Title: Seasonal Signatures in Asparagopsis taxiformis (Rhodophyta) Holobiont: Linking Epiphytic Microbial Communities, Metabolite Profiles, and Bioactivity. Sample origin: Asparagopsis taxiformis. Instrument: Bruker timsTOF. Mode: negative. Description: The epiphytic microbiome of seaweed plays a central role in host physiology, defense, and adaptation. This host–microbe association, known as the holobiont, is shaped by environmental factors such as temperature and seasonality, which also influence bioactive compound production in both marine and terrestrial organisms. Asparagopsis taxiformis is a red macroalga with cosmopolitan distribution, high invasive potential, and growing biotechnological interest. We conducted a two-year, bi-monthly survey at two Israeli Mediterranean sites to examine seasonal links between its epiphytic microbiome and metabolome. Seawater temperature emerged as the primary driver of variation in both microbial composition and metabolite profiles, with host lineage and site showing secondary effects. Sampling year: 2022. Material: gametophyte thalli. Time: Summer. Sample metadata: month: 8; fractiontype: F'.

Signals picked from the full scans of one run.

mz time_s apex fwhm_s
166.9577 731 1.9e3 49
408.8564 732 3.8e3 28
140.9785 732 3.7e3 49
416.9000 732 3.1e3 38
355.8747 732 2.8e3 22
361.8835 732 1.8e3 13
734.7360 732 1.7e3 23
662.7686 732 1.4e3 26
559.8162 733 4.1e3 21
244.9065 733 3.0e3 58
522.8074 733 2.7e3 36
620.7862 733 2.5e3 25
373.8863 733 2.1e3 35
482.8721 733 2.0e3 34
414.8662 733 1.9e3 18
771.7438 733 1.7e3 15
520.8295 733 1.7e3 14
555.8097 733 1.5e3 18
351.8911 733 1.5e3 22
395.8519 733 1.3e3 13
690.7619 733 1.2e3 18
376.9074 734 4.0e3 39
540.8227 734 2.4e3 32
474.8487 734 2.0e3 36
694.7614 734 1.3e3 18
456.8352 736 3.9e3 39
272.8840 736 2.9e3 63
562.8011 736 2.4e3 36
673.7678 736 2.2e3 27
295.9079 737 1.6e3 11
428.8381 737 1.3e3 22
142.9963 738 1.7e3 38
630.7847 738 1.4e3 6
434.8556 739 3.2e3 44
470.8433 739 1.6e3 28
396.8627 740 1.9e3 28
608.7922 740 1.2e3 9
244.8753 741 2.7e3 42
364.8766 741 1.7e3 42
323.8843 741 1.4e3 10
328.8883 742 1.6e3 35
270.9431 743 2.3e3 67
204.9712 743 2.0e3 48
449.8453 743 1.9e3 19
670.7581 743 1.8e3 30
160.9497 743 1.7e3 33
376.8666 743 1.7e3 20
596.7874 743 1.5e3 25
450.8349 743 1.5e3 13
410.8617 743 1.2e3 12
178.9635 744 1.5e3 27
402.8700 745 1.6e3 42
482.8321 745 1.3e3 8
446.8408 745 1.1e3 6
370.8731 747 3.1e3 45
470.8362 747 1.2e3 9
564.7925 748 2.1e3 52
154.9478 749 1.2e3 7
436.8443 750 3.0e3 38
304.9017 750 1.7e3 37
492.8118 751 1.3e3 10
404.8532 752 1.2e3 8
426.8414 752 1.1e3 10
476.8378 753 1.8e3 24
264.9091 755 3.2e3 80
198.9369 755 1.7e3 31
330.8804 756 2.0e3 82
196.9042 756 1.3e3 9
470.8336 758 1.2e3 7
224.9163 764 3.1e3 71
452.8177 767 1.3e3 21
154.9476 769 1.6e3 34
172.9580 769 1.5e3 38
300.8854 771 1.3e3 16
434.8488 771 1.2e3 7
198.9184 772 1.4e3 8
260.8928 773 2.0e3 52
220.9004 775 1.5e3 26
158.9442 776 1.8e3 67
420.8264 779 1.1e3 11
176.9362 780 2.4e3 42
142.9963 780 1.6e3 17
198.9369 782 1.3e3 7
204.9711 783 1.2e3 8
217.0036 796 2.4e3 64
452.8132 798 1.2e3 12
346.8478 801 1.6e3 15
154.9473 805 1.1e3 8
114.9342 807 1.2e3 7
436.8429 811 1.6e3 28
420.1886 811 1.6e3 4
311.8933 812 1.4e3 20
346.8482 812 1.3e3 7
288.8878 814 2.2e3 72
291.8965 814 1.8e3 22
364.8746 814 1.7e3 30
458.8281 814 1.6e3 4
500.8159 815 2.0e3 33
347.8872 815 1.7e3 25
416.9001 815 1.5e3 21
367.8831 816 1.7e3 22
344.8789 816 1.6e3 15
450.8399 817 1.4e3 7
434.8470 818 2.6e3 45
270.9431 818 1.9e3 61
310.9356 818 1.8e3 41
262.9080 818 1.2e3 15
328.8807 819 3.8e3 51
204.9710 819 2.0e3 54
144.9650 820 3.5e3 16
246.9430 820 1.4e3 22
299.0450 821 2.9e3 15
341.0462 822 1.9e3 6
156.9436 822 1.6e3 41
407.0168 823 2.6e3 8
343.0638 823 2.2e3 5
512.9810 823 2.0e3 7
394.8517 827 3.3e3 52
166.9576 827 2.2e3 49
310.8784 828 3.6e3 42
244.9064 828 3.4e3 44
612.7978 829 1.6e3 26
416.8425 830 3.1e3 37
456.8348 830 2.2e3 40
306.8981 830 1.4e3 34
350.8711 831 3.9e3 42
140.9784 831 3.8e3 49
506.8331 831 2.9e3 37
522.8066 831 1.6e3 7
284.8684 831 1.3e3 15
546.8260 832 1.5e3 10
376.9072 833 2.0e3 46
209.1550 834 2.9e3 4
265.1483 837 2.5e3 5
244.8754 838 2.4e3 45
206.1553 840 3.0e3 5
311.1688 841 3.3e3 6
171.1392 841 2.2e3 5
305.2162 842 3.6e3 8
392.8560 844 1.4e3 31
325.1849 845 4.1e3 6
178.9033 845 2.1e3 51
116.9727 847 1.3e3 11
339.2003 849 2.7e3 5
118.9271 849 1.5e3 47
274.1817 850 2.2e3 5
535.2119 851 1.3e3 8
221.0675 852 1.6e3 41
473.2833 853 3.0e3 4
405.1575 854 1.4e3 10
469.2392 858 1.8e3 41
199.1708 859 4.1e3 6
419.1522 861 2.1e3 22
443.1421 861 1.8e3 30
156.9552 862 1.8e3 48
429.2478 863 3.3e3 39
641.5737 863 2.0e3 30
489.2694 863 1.6e3 28
519.3932 864 3.2e3 25
312.2915 864 3.0e3 37
409.2658 864 2.8e3 34
497.3409 864 2.6e3 33
468.2894 864 1.9e3 32
100.9338 864 1.9e3 20
327.1801 864 1.6e3 25
236.1061 865 1.4e3 10
240.0794 865 1.4e3 11
225.1862 866 3.1e3 5
453.2711 866 2.6e3 29
343.2678 866 1.4e3 20
446.2421 866 1.3e3 16
704.2994 866 1.2e3 5
375.2942 868 2.6e3 30
475.3872 868 1.6e3 13
520.3946 868 1.2e3 10
444.2448 869 3.0e3 25
533.3524 869 2.9e3 30
493.3903 869 2.2e3 34
701.5952 869 1.9e3 29
617.4834 869 1.7e3 21
449.2949 869 1.6e3 24
474.3880 871 3.9e3 30
679.5498 871 1.7e3 20
700.3246 871 1.6e3 29
587.3400 871 1.3e3 13
511.3604 872 3.3e3 25
465.2242 872 1.7e3 27
467.2314 873 2.4e3 37
512.3621 873 1.8e3 10
445.2399 874 3.9e3 27
677.5499 874 2.5e3 29
172.9582 874 2.4e3 47
188.9058 874 1.6e3 44
116.9625 875 1.5e3 29
261.0601 877 1.9e3 54
678.5526 877 1.4e3 15
690.2840 878 1.9e3 27
239.2021 879 3.4e3 7
619.2697 882 1.5e3 11
119.9472 883 1.8e3 27
240.0791 885 1.3e3 13
